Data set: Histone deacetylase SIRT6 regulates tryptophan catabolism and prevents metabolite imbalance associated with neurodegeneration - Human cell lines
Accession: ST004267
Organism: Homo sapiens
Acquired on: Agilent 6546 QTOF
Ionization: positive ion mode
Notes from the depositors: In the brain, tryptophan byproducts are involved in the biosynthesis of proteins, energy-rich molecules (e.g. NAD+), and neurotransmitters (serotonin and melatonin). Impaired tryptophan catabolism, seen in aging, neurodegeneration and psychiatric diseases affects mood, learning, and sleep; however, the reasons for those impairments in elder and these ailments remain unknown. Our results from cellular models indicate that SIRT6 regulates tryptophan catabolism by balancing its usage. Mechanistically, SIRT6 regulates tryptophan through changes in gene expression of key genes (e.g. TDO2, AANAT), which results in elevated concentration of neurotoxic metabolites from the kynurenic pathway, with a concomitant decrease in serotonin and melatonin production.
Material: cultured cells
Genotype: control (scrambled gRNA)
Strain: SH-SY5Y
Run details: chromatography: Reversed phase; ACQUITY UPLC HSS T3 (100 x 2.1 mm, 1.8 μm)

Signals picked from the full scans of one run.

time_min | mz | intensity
2.85 | 385.218 | 1.3e4
2.87 | 172.042 | 6.1e4
2.87 | 378.132 | 5.5e4
2.87 | 408.106 | 3.8e4
2.87 | 710.136 | 3.0e4
2.87 | 344.581 | 2.5e4
2.87 | 190.053 | 2.0e4
2.87 | 257.099 | 1.5e4
2.87 | 732.118 | 1.5e4
2.87 | 441.104 | 1.3e4
2.90 | 625.004 | 2.1e4
2.90 | 220.063 | 2.1e4
2.92 | 250.093 | 7.7e4
2.92 | 229.154 | 2.4e4
2.92 | 199.084 | 1.7e4
2.92 | 283.128 | 1.3e4
2.94 | 151.035 | 3.1e4
2.94 | 497.115 | 2.8e4
2.94 | 429.245 | 2.1e4
2.94 | 380.147 | 1.7e4
2.94 | 362.155 | 1.6e4
2.96 | 267.133 | 5.6e4
2.96 | 577.245 | 3.3e4
2.96 | 508.106 | 3.2e4
2.96 | 235.110 | 2.5e4
2.96 | 230.138 | 2.5e4
2.98 | 269.110 | 9.9e4
2.98 | 100.112 | 9.3e4
2.98 | 211.107 | 3.9e4
2.98 | 125.986 | 3.4e4
2.98 | 291.092 | 3.2e4
2.98 | 628.900 | 2.3e4
2.98 | 313.074 | 1.3e4
3.00 | 73.532 | 5.7e4
3.00 | 174.112 | 4.0e4
3.02 | 143.068 | 4.6e4
3.02 | 146.154 | 1.9e4
3.02 | 582.903 | 1.3e4
3.04 | 90.976 | 9.1e4
3.04 | 164.037 | 8.6e4
3.04 | 276.143 | 6.3e4
3.04 | 262.164 | 4.9e4
3.04 | 186.019 | 3.7e4
3.04 | 560.266 | 2.7e4
3.04 | 167.012 | 2.3e4
3.04 | 122.027 | 2.2e4
3.04 | 334.153 | 1.9e4
3.04 | 280.637 | 1.8e4
3.04 | 247.114 | 1.7e4
3.04 | 362.101 | 1.7e4
3.04 | 443.212 | 1.4e4
3.06 | 606.918 | 1.0e5
3.06 | 297.107 | 4.9e4
3.06 | 280.960 | 2.4e4
3.06 | 101.059 | 1.6e4
3.06 | 208.001 | 1.5e4
3.08 | 138.091 | 5.8e4
3.08 | 373.207 | 2.8e4
3.08 | 254.099 | 1.6e4
3.10 | 259.092 | 7.9e4
3.10 | 281.074 | 5.4e4
3.10 | 311.123 | 5.3e4
3.10 | 127.050 | 4.5e4
3.10 | 59.049 | 2.4e4
3.10 | 158.963 | 2.0e4
3.10 | 135.101 | 1.9e4
3.10 | 265.079 | 1.4e4
3.10 | 74.032 | 1.4e4
3.10 | 238.078 | 1.3e4
3.13 | 238.012 | 5.7e4
3.13 | 301.474 | 5.6e4
3.13 | 578.922 | 2.4e4
3.13 | 303.094 | 1.7e4
3.13 | 143.039 | 1.4e4
3.13 | 121.974 | 1.4e4
3.15 | 178.107 | 5.9e4
3.15 | 164.074 | 5.2e4
3.17 | 328.138 | 9.3e4
3.17 | 215.048 | 4.1e4
3.19 | 144.102 | 6.5e4
3.19 | 255.040 | 3.3e4
3.19 | 196.045 | 2.2e4
3.19 | 370.053 | 2.1e4
3.19 | 529.024 | 2.0e4
3.19 | 84.081 | 1.9e4
3.19 | 119.039 | 1.7e4
3.19 | 350.121 | 1.4e4
3.19 | 441.084 | 1.4e4
3.21 | 192.987 | 1.1e5
3.21 | 287.060 | 8.8e4
3.21 | 287.073 | 8.1e4
3.21 | 435.080 | 8.0e4
3.21 | 227.995 | 8.0e4
3.21 | 325.028 | 7.5e4
3.21 | 347.011 | 7.1e4
3.21 | 319.010 | 6.8e4
3.21 | 338.097 | 6.0e4
3.21 | 152.023 | 6.0e4
3.21 | 303.038 | 5.9e4
3.21 | 419.103 | 5.3e4
3.21 | 171.005 | 4.8e4
3.21 | 289.050 | 4.7e4
3.21 | 507.042 | 4.3e4
3.21 | 156.042 | 4.2e4
3.21 | 106.515 | 4.1e4
3.21 | 421.092 | 4.0e4
3.21 | 380.148 | 3.6e4
3.21 | 714.937 | 3.1e4
3.21 | 262.200 | 3.0e4
3.21 | 684.008 | 2.9e4
3.21 | 150.076 | 2.8e4
3.21 | 294.092 | 2.6e4
3.21 | 705.989 | 2.5e4
3.21 | 457.062 | 2.4e4
3.21 | 368.993 | 2.3e4
3.21 | 346.981 | 2.2e4
3.21 | 375.000 | 2.0e4
3.21 | 116.050 | 2.0e4
3.21 | 868.961 | 1.9e4
3.21 | 405.009 | 1.9e4
3.21 | 668.945 | 1.9e4
3.21 | 144.034 | 1.9e4
3.21 | 276.180 | 1.8e4
3.21 | 360.079 | 1.7e4
3.21 | 208.100 | 1.6e4
3.21 | 485.059 | 1.5e4
3.21 | 708.950 | 1.5e4
3.21 | 211.057 | 1.4e4
3.21 | 690.960 | 1.4e4
3.21 | 664.002 | 1.4e4
3.21 | 551.007 | 1.3e4
3.21 | 288.191 | 1.3e4
3.21 | 890.943 | 1.3e4
3.23 | 367.149 | 8.7e4
3.23 | 127.028 | 2.3e4
3.23 | 304.149 | 2.1e4
3.23 | 483.991 | 2.0e4
3.23 | 110.034 | 1.8e4
3.23 | 197.078 | 1.7e4
3.23 | 389.131 | 1.4e4
3.23 | 413.202 | 1.4e4
3.23 | 123.084 | 1.4e4
3.25 | 199.057 | 1.1e5
3.25 | 235.111 | 2.7e4
3.25 | 203.013 | 2.4e4
3.25 | 159.065 | 1.9e4
3.25 | 190.144 | 1.5e4
3.25 | 274.164 | 1.5e4
3.25 | 490.213 | 1.4e4
3.27 | 368.143 | 7.2e4
3.27 | 279.100 | 5.3e4
3.27 | 198.995 | 4.4e4
3.27 | 234.972 | 3.4e4
3.27 | 603.022 | 3.4e4
3.27 | 425.202 | 3.0e4
3.27 | 217.154 | 2.8e4
3.27 | 346.160 | 2.3e4
3.27 | 60.044 | 2.1e4
3.27 | 212.022 | 2.0e4
3.27 | 376.171 | 1.3e4
3.29 | 90.507 | 3.2e4
3.29 | 289.079 | 2.9e4
3.29 | 256.953 | 2.8e4
3.29 | 348.175 | 1.3e4
3.31 | 267.097 | 6.6e4
3.31 | 172.956 | 3.3e4
3.31 | 279.133 | 2.6e4
3.31 | 61.007 | 2.5e4
3.31 | 216.626 | 2.1e4
3.33 | 81.520 | 9.3e4
3.33 | 240.101 | 8.5e4
3.33 | 89.507 | 8.4e4
3.33 | 301.473 | 6.1e4
3.33 | 158.003 | 5.2e4
3.33 | 262.164 | 4.3e4
3.33 | 117.054 | 3.8e4
3.33 | 61.039 | 3.6e4
3.33 | 161.018 | 3.3e4
3.33 | 138.906 | 2.8e4
3.33 | 416.109 | 2.8e4
3.33 | 140.903 | 2.2e4
3.33 | 158.962 | 2.0e4
3.33 | 628.900 | 1.8e4
3.33 | 82.026 | 1.4e4
3.35 | 606.919 | 1.0e5
3.35 | 90.976 | 8.2e4
3.35 | 125.986 | 2.9e4
3.35 | 321.987 | 2.6e4
3.35 | 578.922 | 2.1e4
3.35 | 573.947 | 2.0e4
3.35 | 299.471 | 1.7e4
3.35 | 208.100 | 1.7e4
3.35 | 408.106 | 1.6e4
3.35 | 246.463 | 1.3e4
3.38 | 421.174 | 2.8e4
3.38 | 338.131 | 2.4e4
3.38 | 316.149 | 2.0e4
3.40 | 367.197 | 7.2e4
3.40 | 219.134 | 6.8e4
3.40 | 243.170 | 4.8e4
